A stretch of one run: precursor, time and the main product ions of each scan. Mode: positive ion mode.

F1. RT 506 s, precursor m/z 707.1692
strong (>30%): 707.1675
medium (5-30%): 153.1278 299.1190 356.0650 415.9828
weak (<5%): 80.9488 90.9745 111.0812 211.0250 224.0620 229.0124 268.9775 283.2790 297.0761 300.0622 338.9558 347.7898 355.0453 357.0739 359.0238 372.0976 423.2209 425.3457 429.0840 540.7762 684.3515 697.9285 704.4905

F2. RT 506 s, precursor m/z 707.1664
strong (>30%): 707.1673
medium (5-30%): 119.0849 186.9611 261.1149 265.1025 299.0650 301.0697 355.0663 361.0312 651.4202 704.4896 704.9437
weak (<5%): 125.0934 133.0990 171.1347 173.0879 203.0529 235.1195 266.0208 284.8268 285.0267 300.0565 371.0955 382.7658 387.3938 394.9738 445.1168 496.0725

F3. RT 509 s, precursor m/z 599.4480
strong (>30%): 599.4540
medium (5-30%): 115.1130 121.1000 163.1090 173.1552 183.2059 185.8908 190.8978 231.1958 274.9301 281.1318 284.8146 285.2220 285.8085 294.8586 344.7772 361.8060 420.7895 429.2238 440.3903 564.5645 579.6121 580.4776 584.5611 588.0665 596.9703 597.3705
weak (<5%): 287.1469

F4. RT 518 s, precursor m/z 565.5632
strong (>30%): 282.2822 310.3098 565.5715
medium (5-30%): 113.0595 186.1216 203.0594 281.2973 282.2237 283.2814 284.2946 299.2998 309.3269 310.3535 311.3147 312.3159 327.3362 367.1660 368.9789 431.7188 560.4115 562.5667 563.3887 563.4376
weak (<5%): 284.8111 299.7252 303.1275 562.1646 563.3165

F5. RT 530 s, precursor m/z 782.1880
strong (>30%): 782.1855
medium (5-30%): 117.0899 186.8887 212.0699 215.0873 271.9734 286.0213 292.9864 293.1142 300.0636 300.8268 301.0471 324.9785 356.0772 357.0716 359.0160 361.0238 369.2650 373.0744 411.3402 417.0251 430.0921 447.0781 468.6876 615.3502 767.4984 768.4223 779.5574

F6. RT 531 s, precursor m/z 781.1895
strong (>30%): 781.1892
medium (5-30%): 162.1023 205.0522 225.0515 299.0638 352.7982 356.0681 361.0193 377.0285 400.7506 439.9525 452.7222 505.1002
weak (<5%): 91.0434 175.0959 194.9790 208.9025 273.9413 277.2228 284.0317 305.1235 324.0760 359.0251 371.0751 441.0171 450.9712 470.3318 742.2367

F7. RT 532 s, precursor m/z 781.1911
strong (>30%): 781.1868
medium (5-30%): 127.0766 223.0443 223.0603 262.0562 281.0525 283.2645 288.0219 297.0745 300.0682 311.1557 334.8126 355.0812 371.0938 375.0030 402.7062 433.3240 443.1815 445.1208 446.9192 447.1132 493.2960 504.0981 522.1324 536.8796 621.4255 737.3470 767.2209

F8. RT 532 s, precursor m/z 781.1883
strong (>30%): 80.9481 149.0928 161.1373 181.9446 192.9028 218.1256 219.0656 284.9938 286.0034 308.0623 310.2775 337.1036 347.1816 355.0726 357.0627 359.0239 361.0292 369.0151 386.7721 450.7310 560.3971 593.5262 612.8689 613.2754 713.3555 727.7921 771.0400 778.9354

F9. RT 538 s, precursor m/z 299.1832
strong (>30%): 299.1812
medium (5-30%): 109.0996 139.1093 176.1168 184.8901 198.0756 253.1494 253.1844 283.1577

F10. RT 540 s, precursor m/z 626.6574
strong (>30%): 623.0327 624.0330
medium (5-30%): 190.9015 204.9780 212.9142 243.9386 245.9363 246.9223 289.9476 352.9643 415.9754 477.9889 540.0104 541.0072 559.0107 625.0332
weak (<5%): 182.9689 186.9600 191.9032 247.9339 248.9213 265.9444 333.9471 351.9621 393.9685 413.9745 478.9958 542.0145

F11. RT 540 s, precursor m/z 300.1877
strong (>30%): 255.1771 300.1856
medium (5-30%): 133.0416 184.8921 192.1196 223.9870 252.8813 253.1792 256.9090 257.2440 259.1203 283.1738 298.3143

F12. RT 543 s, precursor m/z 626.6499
strong (>30%): 623.0306 624.0311
medium (5-30%): 190.9021 245.9390 246.9173 267.9463 268.9425 290.9294 311.9414 331.9507 333.9487 393.9620 394.9726 455.9869 456.9886 478.9982 541.0103 542.0054 559.0226 625.0435
weak (<5%): 212.9177 286.9530 291.9285 332.9482 476.9970 477.9848 479.9969 543.0119

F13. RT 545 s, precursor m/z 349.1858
strong (>30%): 349.1850
medium (5-30%): 85.1032 167.1813 177.0470 181.8689 347.1734
weak (<5%): 164.9172 253.1079

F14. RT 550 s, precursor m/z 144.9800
strong (>30%): 121.9655
medium (5-30%): 116.9661 123.9695 131.9356 131.9596 144.9804

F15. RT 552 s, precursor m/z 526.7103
strong (>30%): 190.9010
medium (5-30%): 120.9794 129.9720 134.9954 162.9052 175.0989 191.9067 192.9090 200.1012 208.0731 208.9114 209.1868 217.0109 257.1236 329.9616 358.8088 358.8751 399.3190 507.3256 524.4874

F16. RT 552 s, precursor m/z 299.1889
strong (>30%): 173.1111 177.1122 178.1115 233.8969 234.9091 253.1758 283.1761 283.2328 297.2017

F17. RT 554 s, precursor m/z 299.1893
strong (>30%): 184.8806 233.1060 252.1210 253.1803 279.2241

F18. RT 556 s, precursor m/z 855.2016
strong (>30%): 855.2081
medium (5-30%): 190.9015 225.0435 230.9849 260.0508 284.8147 285.0484 288.7852 291.1160 299.0610 301.0739 355.0723 355.7629 357.0683 362.0287 371.0988 372.1120 373.0970 439.4601 446.1166 468.0072 475.1907 499.9059 506.1173 526.7291 545.2281 583.1050 851.2933

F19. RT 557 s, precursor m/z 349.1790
strong (>30%): 83.0222 123.1133 192.0983 199.1710 330.2414

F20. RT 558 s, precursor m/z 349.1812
strong (>30%): 349.1819
medium (5-30%): 157.0769 347.1742 347.2118
weak (<5%): 184.8892 283.1451 287.9116 294.1465

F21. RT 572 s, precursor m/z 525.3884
strong (>30%): 190.9009 208.9108
medium (5-30%): 191.9030 357.0032 522.5844 525.3842
weak (<5%): 192.8981 204.9988 209.9209 210.9730 226.9272 240.0263 262.8348 297.2657 320.9505 324.8940 355.0229 355.1323 357.1524 359.2137 382.2417 387.0858 392.3718 399.1832 447.0637 450.8106 483.0031 518.9349

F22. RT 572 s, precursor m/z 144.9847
strong (>30%): 121.9648
medium (5-30%): 103.9639 123.9655 131.9624
weak (<5%): 86.0585

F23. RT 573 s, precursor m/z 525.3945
strong (>30%): 190.9014
medium (5-30%): 74.9402 129.9909 162.0140 188.9065 191.9020 193.0786 208.9199 219.1663 257.0234 279.1396 292.1264 324.9706 354.1558 355.1352 522.6199 523.5930
weak (<5%): 136.0211 277.1541 290.0796 330.0061 343.1405 361.0039 383.8141 384.1129 442.2180 481.2784 506.5302

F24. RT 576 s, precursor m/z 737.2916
strong (>30%): 569.3829
medium (5-30%): 82.9422 184.0455 188.0834 190.9002 192.0724 222.9789 257.0020 266.1736 290.1820 311.1924 345.1136 353.1234 453.7872 457.2448 554.1254 568.2683 570.3809 571.3937 572.4265 603.3038 675.4714 716.9144
weak (<5%): 189.0475 352.1784 460.2679 467.9322 511.4005

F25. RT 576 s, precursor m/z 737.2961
strong (>30%): 569.3830 570.3843
medium (5-30%): 190.9030 457.2518 525.3872 570.8257 571.4188 624.1228 715.0586 735.6907
weak (<5%): 101.0710 178.8971 186.8850 262.1259 267.8670 272.0683 279.1807 382.7875 443.1887 458.2487 505.3453 544.9083 547.8873 567.7372 568.9062 570.3151 587.3854 735.0621

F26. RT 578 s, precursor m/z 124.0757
strong (>30%): 116.9617

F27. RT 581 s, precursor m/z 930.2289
strong (>30%): 930.2332
medium (5-30%): 117.9550 181.0932 190.8949 212.0394 229.0596 260.9684 261.1350 274.8843 276.8943 282.0544 299.9183 329.0352 336.8692 357.0735 371.1034 373.1018 429.0951 430.0928 475.2328 544.5837 571.9315 596.6981 764.8489 784.9058 875.0470 886.8939 927.9051

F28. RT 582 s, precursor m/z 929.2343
strong (>30%): 929.2272
medium (5-30%): 173.0858 225.0352 254.9678 284.0262 284.8064 287.0043 299.1305 355.0740 356.0680 358.0666 360.0241 371.1008 372.0640 372.0999 373.1013 429.0911 445.1043 445.1367 522.8893 530.8433 597.2254 632.7179 633.8769 652.7799 660.9524 763.5604 866.1109

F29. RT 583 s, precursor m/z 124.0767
strong (>30%): 83.0626 84.0390 115.9630

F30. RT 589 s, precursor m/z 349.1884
strong (>30%): 349.1835
medium (5-30%): 118.9578 272.9154 330.1677
weak (<5%): 145.0778 167.9726 197.0829 222.9748 231.0461 305.1844 323.9426 347.1979 347.2390

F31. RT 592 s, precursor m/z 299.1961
strong (>30%): 90.9733 93.0338 180.0462 184.8920 221.0993 253.1718 257.1099 297.1752 297.2443

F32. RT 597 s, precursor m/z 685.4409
strong (>30%): 685.4377
medium (5-30%): 117.0924 232.9969 269.9037 304.9220 347.0248 350.8302 352.9324 397.2023 404.1741 424.7406 427.3256 430.9903 452.8098 468.8372 516.0219 517.2982 546.1158 557.0610 601.0399 617.5027 619.0134 683.0234 683.3536 683.4108

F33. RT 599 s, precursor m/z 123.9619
strong (>30%): 83.0596
medium (5-30%): 107.0601 109.0737 116.9674 123.9658

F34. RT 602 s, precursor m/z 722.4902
strong (>30%): 685.4370
medium (5-30%): 439.2081 495.2682 607.3903 663.4530 664.4590 686.4412
weak (<5%): 218.9231 244.9113 275.0924 307.1077 327.0800 328.0793 345.1610 383.1407 440.2098 496.2186 496.2715 551.3307 552.3397 553.3472 554.9574 608.4057 609.4155 638.8268 664.5106 687.4382 703.4478

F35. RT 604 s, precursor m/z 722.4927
strong (>30%): 685.4363
medium (5-30%): 551.3237 552.3285 607.3949 663.4536 686.4364
weak (<5%): 175.0291 189.9831 217.1060 327.0853 383.1497 384.1516 439.2050 440.1946 495.1832 495.2590 496.2735 496.3259 556.9937 578.4542 608.4024 664.4452 665.4603 685.9172 686.7960 686.9196 687.4478 719.5042

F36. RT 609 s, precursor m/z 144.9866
strong (>30%): 121.9655
medium (5-30%): 123.9640 131.9577 132.9639 144.9830
weak (<5%): 80.9345 98.9492 114.9568 115.9555 116.9753 119.9662 135.9768

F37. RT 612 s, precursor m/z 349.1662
strong (>30%): 132.9888 137.9673 145.0994 163.0272 211.0952 213.0189 278.1233 305.2019 309.0613 342.0466 347.1723

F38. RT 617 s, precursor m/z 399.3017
strong (>30%): 399.3059
medium (5-30%): 115.9608 173.0830 185.8841 225.9613 246.9230 247.9347 289.9247 303.8254 330.9291 352.6768 378.0018 387.0049 397.1941
weak (<5%): 133.9760 135.0041 182.9581 204.9714 226.9473 262.9221 311.2910 397.2379 397.2795

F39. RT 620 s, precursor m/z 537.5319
strong (>30%): 282.2794 537.5374
medium (5-30%): 208.9548 265.9704 281.2934 283.2846 299.3039 300.3114 535.3040
weak (<5%): 129.9899 181.0349 195.1853 200.8682 203.0439 204.9827 251.1446 254.2491 282.9996 284.8004 298.8601 299.9611 326.8776 336.9764 337.7590 400.1632 426.7841 497.0035 517.0010

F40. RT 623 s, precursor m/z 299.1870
strong (>30%): 80.9463 90.9765 132.9897 191.1165 215.0650 216.1233 217.1871 253.1777 256.0142 258.8835 282.9836 284.0575 293.9918

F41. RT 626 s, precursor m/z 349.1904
strong (>30%): 180.0617 347.1826
medium (5-30%): 215.0623 215.9525 244.9906 252.9830 261.1286 265.1118 310.3460

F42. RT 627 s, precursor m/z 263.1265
strong (>30%): 261.1304
medium (5-30%): 124.0588 145.0608 148.9610 179.1308 204.0658 210.8812 215.8983 219.0951 228.9102 232.1265 233.9026 243.8764 251.9100 256.8857 259.8905 261.0717 261.0972

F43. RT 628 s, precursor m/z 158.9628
strong (>30%): 90.9756
medium (5-30%): 91.9770 116.9623 119.0749 121.9675 148.9606
weak (<5%): 103.0563 108.9878 117.9581

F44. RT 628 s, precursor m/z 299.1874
strong (>30%): 129.9874 162.9923 184.8845 187.0276 197.1008 201.1460 202.8920 239.1829 251.0457 253.1606
medium (5-30%): 195.1311

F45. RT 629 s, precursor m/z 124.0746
strong (>30%): 83.0590 107.0594
